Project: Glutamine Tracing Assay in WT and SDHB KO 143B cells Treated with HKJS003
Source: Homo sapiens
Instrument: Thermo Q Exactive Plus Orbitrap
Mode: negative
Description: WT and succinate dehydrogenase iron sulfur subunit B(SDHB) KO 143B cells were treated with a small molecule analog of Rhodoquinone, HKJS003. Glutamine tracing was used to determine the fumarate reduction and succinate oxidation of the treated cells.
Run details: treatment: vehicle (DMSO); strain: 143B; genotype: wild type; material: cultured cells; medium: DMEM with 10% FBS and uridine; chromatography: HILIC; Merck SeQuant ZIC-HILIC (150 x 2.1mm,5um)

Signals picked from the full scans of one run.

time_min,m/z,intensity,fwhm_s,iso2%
8.67,285.111,8.3e4,4,-
8.67,231.088,8.3e4,3,-
8.67,246.968,7.8e4,7,-
8.67,259.095,7.5e4,11,-
8.67,266.116,7.3e4,4,-
8.67,366.043,6.7e4,4,-
8.67,268.096,6.4e4,6,-
8.67,227.068,6.3e4,4,-
8.67,256.096,6.0e4,4,-
8.67,269.080,5.8e4,4,-
8.67,262.095,5.4e4,4,-
8.67,524.142,6.0e4,7,-
8.67,280.983,5.7e4,6,-
8.69,173.044,3.4e5,16,-
8.69,105.031,3.0e5,13,-
8.69,526.150,2.0e5,10,-
8.69,527.147,1.4e5,8,-
8.69,196.072,1.2e5,8,-
8.69,100.932,1.1e5,8,-
8.69,152.077,9.9e4,6,-
8.69,534.136,7.0e4,4,-
8.69,313.174,6.0e4,9,-
8.69,228.099,5.8e4,4,-
8.69,306.250,5.7e4,10,-
8.69,359.053,5.4e4,8,-
8.70,543.116,6.6e4,10,-
8.71,156.029,3.7e5,14,-
8.71,521.133,3.2e5,7,11
8.71,75.020,2.2e5,11,-
8.71,320.098,2.2e5,6,-
8.71,110.984,1.6e5,13,-
8.71,75.027,1.6e5,6,-
8.71,115.015,1.2e5,8,-
8.71,360.050,9.7e4,7,-
8.71,172.034,8.3e4,10,-
8.71,389.098,7.8e4,8,-
8.71,355.033,6.4e4,7,-
8.74,91.049,3.1e5,7,-
8.74,250.988,3.0e5,6,-
8.74,251.985,2.5e5,8,-
